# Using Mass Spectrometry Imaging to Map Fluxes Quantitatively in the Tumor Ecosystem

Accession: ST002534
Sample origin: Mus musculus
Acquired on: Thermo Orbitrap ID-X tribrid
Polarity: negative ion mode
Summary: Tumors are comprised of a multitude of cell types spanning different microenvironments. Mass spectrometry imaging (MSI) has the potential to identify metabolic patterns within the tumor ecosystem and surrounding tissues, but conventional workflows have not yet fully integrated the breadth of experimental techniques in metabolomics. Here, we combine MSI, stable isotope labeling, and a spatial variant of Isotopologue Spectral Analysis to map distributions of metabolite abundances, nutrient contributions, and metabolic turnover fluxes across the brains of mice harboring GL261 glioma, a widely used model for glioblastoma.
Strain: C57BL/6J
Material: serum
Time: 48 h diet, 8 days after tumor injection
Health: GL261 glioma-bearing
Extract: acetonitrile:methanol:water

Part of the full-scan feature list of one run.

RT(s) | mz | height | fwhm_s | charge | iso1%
476 | 93.002 | 9.5e4 | 9 | - | -
476 | 154.948 | 7.4e4 | 9 | - | -
476 | 95.980 | 2.4e4 | 13 | - | -
476 | 196.940 | 1.1e4 | 15 | - | -
476 | 259.022 | 7.0e3 | 11 | - | -
476 | 255.226 | 6.7e3 | 35 | - | -
476 | 166.957 | 6.6e3 | 20 | - | -
476 | 325.185 | 4.7e3 | 42 | - | -
476 | 237.127 | 4.4e3 | 22 | - | -
476 | 294.179 | 4.2e3 | 53 | - | -
476 | 150.003 | 4.0e3 | 33 | - | -
476 | 232.925 | 3.9e3 | 42 | - | -
476 | 256.905 | 3.8e3 | 35 | - | -
476 | 74.991 | 3.6e3 | 62 | - | -
476 | 166.959 | 3.5e3 | 18 | - | -
476 | 294.918 | 3.3e3 | 13 | - | -
476 | 234.932 | 3.3e3 | 33 | - | -
476 | 155.947 | 3.2e3 | 15 | - | -
476 | 235.956 | 3.2e3 | 13 | - | -
476 | 185.156 | 3.2e3 | 29 | - | -
476 | 228.932 | 2.9e3 | 13 | - | -
476 | 162.961 | 2.9e3 | 31 | - | -
478 | 116.929 | 4.9e4 | 15 | - | -
478 | 105.936 | 2.4e4 | 44 | - | -
478 | 83.025 | 1.3e4 | 29 | - | -
478 | 199.170 | 1.1e4 | 120 | 1 | 15
478 | 194.908 | 9.3e3 | 15 | - | -
478 | 94.983 | 7.6e3 | 11 | - | -
478 | 279.233 | 7.2e3 | 147 | - | -
478 | 100.986 | 6.8e3 | 29 | - | -
478 | 121.029 | 6.5e3 | 31 | - | -
478 | 176.046 | 5.2e3 | 18 | - | -
478 | 224.985 | 4.8e3 | 22 | - | -
478 | 76.971 | 4.5e3 | 26 | - | -
478 | 134.047 | 4.5e3 | 35 | - | -
478 | 127.897 | 3.9e3 | 22 | - | -
478 | 135.974 | 3.9e3 | 22 | - | -
478 | 188.939 | 3.6e3 | 15 | - | -
478 | 182.989 | 3.3e3 | 51 | - | -
478 | 220.147 | 3.2e3 | 44 | - | -
478 | 144.975 | 3.2e3 | 26 | - | -
478 | 162.960 | 3.1e3 | 18 | - | -
478 | 90.971 | 3.0e3 | 20 | - | -
478 | 236.108 | 2.9e3 | 13 | - | -
478 | 161.045 | 2.9e3 | 24 | - | -
478 | 430.058 | 2.9e3 | 9 | - | -
480 | 88.988 | 9.7e4 | 15 | - | -
480 | 91.031 | 4.8e4 | 11 | 1 | 9
480 | 505.990 | 2.5e4 | 11 | - | -
480 | 194.906 | 1.2e4 | 13 | - | -
480 | 216.912 | 1.2e4 | 18 | - | -
480 | 284.270 | 1.0e4 | 20 | - | -
480 | 171.139 | 8.9e3 | 33 | - | -
480 | 78.960 | 8.2e3 | 18 | - | -
480 | 316.888 | 6.5e3 | 18 | - | -
480 | 311.169 | 4.6e3 | 33 | - | -
480 | 269.249 | 4.4e3 | 63 | - | -
480 | 236.912 | 3.8e3 | 11 | - | -
480 | 93.019 | 3.8e3 | 26 | - | -
480 | 314.890 | 3.7e3 | 24 | - | -
480 | 527.959 | 3.5e3 | 9 | - | -
480 | 224.908 | 3.5e3 | 9 | - | -
480 | 137.967 | 3.5e3 | 24 | - | -
480 | 236.105 | 3.4e3 | 44 | - | -
480 | 185.082 | 3.4e3 | 24 | - | -
480 | 262.953 | 3.3e3 | 15 | - | -
480 | 274.014 | 3.0e3 | 13 | - | -
480 | 238.901 | 2.9e3 | 15 | - | -
483 | 270.926 | 2.1e4 | 11 | - | -
483 | 173.009 | 1.6e4 | 20 | - | -
483 | 158.935 | 1.0e4 | 13 | - | -
483 | 123.903 | 9.5e3 | 11 | - | -
483 | 103.041 | 9.2e3 | 24 | - | -
483 | 216.919 | 5.5e3 | 11 | - | -
483 | 154.966 | 4.5e3 | 44 | - | -
483 | 105.970 | 4.4e3 | 18 | - | -
483 | 129.092 | 4.3e3 | 26 | - | -
483 | 231.992 | 4.1e3 | 11 | - | -
483 | 158.936 | 3.7e3 | 13 | - | -
483 | 205.159 | 3.7e3 | 136 | - | -
483 | 224.906 | 3.6e3 | 11 | - | -
483 | 274.897 | 3.6e3 | 13 | - | -
483 | 154.949 | 3.6e3 | 13 | - | -
483 | 274.012 | 3.4e3 | 15 | - | -
485 | 118.943 | 1.4e5 | 11 | - | -
485 | 270.927 | 2.7e4 | 13 | - | -
485 | 336.860 | 2.2e4 | 9 | - | -
485 | 95.952 | 2.0e4 | 13 | - | -
485 | 138.971 | 1.6e4 | 11 | - | -
485 | 252.915 | 1.0e4 | 13 | - | -
485 | 238.891 | 8.7e3 | 9 | - | -
485 | 99.926 | 6.9e3 | 15 | - | -
485 | 260.873 | 5.7e3 | 9 | - | -
485 | 358.841 | 5.2e3 | 9 | - | -
485 | 156.927 | 4.4e3 | 9 | - | -
485 | 134.916 | 4.4e3 | 18 | - | -
485 | 218.905 | 4.2e3 | 11 | - | -
485 | 336.871 | 4.2e3 | 26 | - | -
487 | 174.939 | 1.3e5 | 11 | - | -
487 | 175.016 | 9.5e4 | 9 | - | -
